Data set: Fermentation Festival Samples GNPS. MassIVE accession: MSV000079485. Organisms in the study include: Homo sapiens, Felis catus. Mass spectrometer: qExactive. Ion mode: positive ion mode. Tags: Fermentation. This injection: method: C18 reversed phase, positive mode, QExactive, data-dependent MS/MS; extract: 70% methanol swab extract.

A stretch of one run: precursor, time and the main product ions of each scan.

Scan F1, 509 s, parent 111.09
102.957,0.01
111.092,1.00

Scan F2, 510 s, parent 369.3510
105.070,0.14
107.086,0.24
109.101,0.60
111.117,0.12
119.086,0.18
121.101,0.28
123.117,0.28
133.101,0.21
135.117,0.57
137.132,0.13
147.117,1.00
149.133,0.31
151.148,0.08
159.116,0.07
161.132,0.85
163.148,0.14
165.164,0.08
175.148,0.34
177.163,0.09
187.148,0.07
189.164,0.20
201.163,0.14
203.179,0.18
205.194,0.08
215.179,0.24
217.195,0.11
219.210,0.10
229.194,0.15
233.225,0.11
243.211,0.20
247.242,0.11
257.226,0.15
259.242,0.18
273.257,0.08
287.273,0.11
369.350,0.99

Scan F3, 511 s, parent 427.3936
105.070,0.12
107.086,0.39
109.101,0.92
111.117,0.16
119.086,0.24
121.101,0.48
123.117,0.53
133.101,0.27
135.117,0.52
137.132,0.49
145.101,0.14
147.117,0.29
149.132,0.53
159.117,0.19
161.132,0.39
163.148,0.40
173.133,0.21
175.148,0.33
177.164,0.19
179.143,0.17
187.147,0.18
189.164,0.32
191.179,0.27
201.164,0.13
203.179,0.20
205.194,0.08
213.164,0.09
215.179,0.48
217.195,0.15
229.195,0.63
231.210,0.16
299.273,0.09
339.305,0.08
353.320,0.17
409.382,1.00
427.395,0.21

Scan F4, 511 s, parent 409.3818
105.070,0.16
107.086,0.43
109.101,1.00
111.117,0.23
119.086,0.36
121.101,0.66
123.117,0.77
133.101,0.33
135.117,0.52
137.132,0.53
145.101,0.16
147.117,0.37
149.132,0.60
159.117,0.18
161.132,0.61
163.148,0.48
173.132,0.19
175.148,0.33
177.164,0.34
187.148,0.26
189.163,0.55
191.179,0.44
201.163,0.13
203.180,0.28
215.179,0.28
217.195,0.37
229.195,0.40
231.211,0.37
243.210,0.15
245.227,0.10
257.226,0.19
259.241,0.15
271.241,0.12
285.257,0.13
368.388,0.22
409.384,0.98

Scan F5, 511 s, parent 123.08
122.306,0.03
123.080,1.00
123.092,0.39
123.117,0.12

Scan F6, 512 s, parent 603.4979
227.200,0.03
291.155,0.01
319.187,0.75
320.229,0.01
321.239,0.23
323.253,0.01
557.502,0.01
603.496,1.00

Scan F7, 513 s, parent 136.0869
109.076,0.25
119.060,0.08
121.065,0.02
136.087,1.00

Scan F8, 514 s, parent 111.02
110.071,0.04
111.044,0.01
111.056,0.02
111.068,0.03
111.092,1.00

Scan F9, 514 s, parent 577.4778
227.200,0.90
228.203,0.64
255.231,0.01
320.227,0.02
321.239,0.27
577.482,1.00

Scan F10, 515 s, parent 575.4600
133.087,0.02
255.231,0.17
269.248,0.05
291.193,0.16
303.355,0.01
319.224,0.77
575.465,1.00

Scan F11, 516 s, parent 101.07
101.035,0.65
101.071,1.00
101.108,0.49

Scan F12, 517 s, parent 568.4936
101.060,0.41
105.070,0.19
107.086,0.10
109.101,0.04
111.081,0.04
113.060,0.47
119.086,0.13
121.101,0.10
123.117,0.03
125.059,0.04
129.054,0.20
131.070,0.03
133.065,0.02
133.101,0.62
137.096,0.04
147.116,0.35
149.096,0.02
151.112,0.18
154.108,0.03
157.101,0.14
165.128,0.17
175.111,0.87
193.122,1.00
206.035,0.03
211.133,0.47
213.859,0.02
216.970,0.03
217.052,0.02
221.150,0.02
260.254,0.03
271.227,0.04
287.844,0.02
297.243,0.04
299.259,0.05
311.258,0.10
336.272,0.03

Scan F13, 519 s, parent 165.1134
103.013,0.01
105.034,0.03
107.060,0.09
109.065,0.02
109.076,0.06
109.102,0.02
110.071,0.06
111.079,0.05
111.092,0.10
112.087,0.02
119.086,0.03
121.076,0.03
122.071,0.20
123.067,0.12
123.080,0.06
123.092,0.13
123.116,0.02
124.051,0.06
124.087,0.66
125.095,0.09
136.087,0.03
137.060,0.03
137.096,0.05
138.066,0.02
138.103,0.10
147.081,0.02
148.087,0.30
165.113,1.00

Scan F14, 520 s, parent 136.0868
107.061,0.02
109.076,0.26
119.061,0.07
121.064,0.01
136.087,1.00

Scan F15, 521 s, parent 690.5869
111.117,0.05
121.101,0.18
123.117,0.04
133.086,0.06
135.117,0.05
141.968,0.03
205.195,0.15
255.231,0.17
267.231,1.00
309.276,0.06
386.240,0.04
502.545,0.05
563.700,0.04
667.789,0.07
668.111,0.07

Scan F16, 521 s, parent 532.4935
227.200,1.00
241.216,0.14
532.490,0.12

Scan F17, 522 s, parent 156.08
110.072,1.00
111.093,0.03
114.066,0.31
114.936,0.03
115.051,0.04
139.074,0.45
139.123,0.04
156.078,0.06

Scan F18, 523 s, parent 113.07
113.060,0.12
113.071,0.62
113.084,0.12
113.090,0.83
113.107,1.00

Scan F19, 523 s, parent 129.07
101.071,0.02
111.081,0.03
111.092,0.10
112.095,1.00

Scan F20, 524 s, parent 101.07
101.035,0.76
101.071,1.00
101.108,0.52

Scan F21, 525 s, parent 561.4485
165.998,0.04
183.208,0.04
219.144,0.04
249.146,0.50
285.241,0.26
311.009,0.04
311.257,0.06
313.271,0.06
561.440,1.00

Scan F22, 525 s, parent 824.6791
109.101,0.02
117.091,0.01
133.086,0.02
169.857,0.01
177.111,0.01
241.216,0.12
255.231,1.00
256.856,0.01
269.247,0.74
283.262,0.01
717.343,0.01

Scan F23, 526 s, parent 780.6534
109.101,0.03
117.092,0.01
123.117,0.01
133.086,0.05
241.215,0.11
255.231,1.00
269.247,0.65
283.263,0.02
509.453,0.02

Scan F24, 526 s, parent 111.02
110.072,0.04
111.044,0.01
111.057,0.01
111.068,0.02
111.092,1.00

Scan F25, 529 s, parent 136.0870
107.061,0.02
108.056,0.01
109.011,0.01
109.076,0.28
119.061,0.07
121.064,0.01
124.030,0.01
125.881,0.01
136.087,1.00

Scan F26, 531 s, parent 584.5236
109.101,0.11
121.101,0.25
123.080,0.05
123.117,0.18
135.117,0.05
137.132,0.06
139.112,0.11
141.127,0.65
147.118,0.03
149.096,0.03
149.132,0.03
153.127,0.06
161.132,0.03
169.158,0.15
183.138,0.90
233.226,0.20
243.210,0.12
251.237,0.29
261.221,0.18
273.845,0.03
279.231,1.00
311.256,0.06
402.819,0.03

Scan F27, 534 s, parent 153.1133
101.011,0.03
107.085,0.02
109.076,0.03
109.101,0.04
110.071,0.13
111.044,0.01
111.067,0.01
111.080,0.07
111.092,0.23
112.036,0.02
112.087,1.00
117.960,0.04
118.968,0.01
126.103,0.01
135.117,0.04
135.970,0.01
136.087,0.27
153.113,0.58

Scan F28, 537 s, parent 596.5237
107.086,0.07
109.101,0.18
111.081,0.08
111.117,0.16
121.101,0.49
123.117,0.16
125.096,0.04
135.117,0.43
137.132,0.15
139.112,0.04
142.937,0.04
149.132,0.09
163.148,0.04
164.167,0.04
164.920,0.06
170.117,0.38
219.210,0.19
233.226,0.08
237.220,0.08
251.236,0.06
283.263,0.18
297.245,0.06
297.279,0.08
299.257,0.35
311.258,0.84
325.273,1.00
339.289,0.22
557.829,0.04
561.487,0.09

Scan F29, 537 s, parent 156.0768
101.898,0.02
110.071,1.00
112.087,0.03
114.066,0.19
115.106,0.03
138.066,0.03
139.074,0.38
139.123,0.05
156.078,0.10

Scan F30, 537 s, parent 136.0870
107.060,0.02
109.011,0.02
109.076,0.29
119.061,0.07
121.064,0.01
136.087,1.00

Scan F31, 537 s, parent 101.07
101.035,0.69
101.071,1.00
101.079,0.13
101.108,0.44

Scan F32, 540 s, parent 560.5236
241.216,0.10
255.231,0.42
255.258,0.02
269.247,1.00
278.284,0.01
283.262,0.01
560.523,0.26

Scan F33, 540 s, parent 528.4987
107.070,0.03
107.086,0.03
108.070,0.01
109.101,0.06
111.080,0.07
121.101,0.16
123.117,0.05
125.097,0.01
135.117,0.11
137.132,0.02
149.132,0.03
155.107,0.01
185.154,0.02
213.184,0.02
219.211,0.19
237.222,0.05
253.215,0.07
281.247,1.00
474.343,0.01

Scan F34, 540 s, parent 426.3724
105.070,0.03
107.086,0.02
109.101,0.06
111.118,0.02
119.086,0.02
121.101,0.03
123.117,0.03
133.101,0.03
135.117,0.03
145.101,0.10
147.117,0.08
149.133,0.06
159.117,0.45
161.132,0.15
166.122,0.03
173.132,0.10
176.055,0.02
176.143,0.02
187.148,0.03
193.195,0.03
199.148,0.06
204.138,0.02
213.164,0.03
217.194,0.02
218.154,0.11
219.210,0.06
241.195,0.07
247.240,0.03
255.210,0.05
257.225,0.02
265.285,0.02
285.257,0.02
367.335,0.84
384.362,0.66
385.347,0.08
426.372,1.00

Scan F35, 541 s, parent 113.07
113.060,0.14
113.071,0.50
113.084,0.16
113.090,0.77
113.107,1.00

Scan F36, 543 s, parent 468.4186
105.070,0.18
107.086,0.39
108.081,0.12
109.101,0.51
110.097,0.10
119.086,0.18
121.101,0.32
122.096,0.06
123.117,0.21
126.091,0.28
133.101,0.19
135.117,0.33
136.112,0.10
137.132,0.22
138.128,0.08
145.101,0.08
147.117,0.22
149.132,0.19
150.128,0.08
152.143,0.48
159.117,0.13
161.132,0.15
163.148,0.08
164.143,0.08
173.132,0.09
175.148,0.09
187.148,0.07
194.153,0.15
201.163,0.07
203.179,0.06
220.206,0.31
274.252,0.10
342.316,0.24
410.378,0.54
450.408,0.14
468.419,1.00

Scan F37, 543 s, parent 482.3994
105.070,0.18
107.086,0.52
108.081,0.26
109.101,0.44
119.086,0.17
120.081,0.07
121.101,0.45
122.096,0.08
123.117,0.24
124.076,0.17
131.086,0.09
133.101,0.20
134.096,0.10
135.117,0.26
137.132,0.23
138.091,0.53
145.101,0.11
147.116,0.17
148.112,0.14
149.132,0.32
150.127,0.07
152.107,0.06
154.086,0.06
159.116,0.08
161.132,0.10
163.148,0.05
166.122,0.13
173.132,0.06
175.148,0.07
202.159,0.07
216.174,0.07
234.185,0.09
288.232,0.05
414.334,0.11
464.388,0.13
482.399,1.00

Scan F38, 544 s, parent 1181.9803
173.844,0.02
192.244,0.03
200.811,0.03
311.257,0.03
339.288,0.03
587.996,0.03
589.477,0.39
590.482,0.52
615.496,0.77
616.499,1.00
616.597,0.05

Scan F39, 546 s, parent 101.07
101.035,0.77
101.071,1.00
101.108,0.41

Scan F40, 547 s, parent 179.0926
110.072,0.03
111.092,0.01
120.056,0.04
121.076,0.01
136.087,0.02
137.082,1.00
138.102,0.06
161.081,0.01
162.102,0.06
179.093,0.25
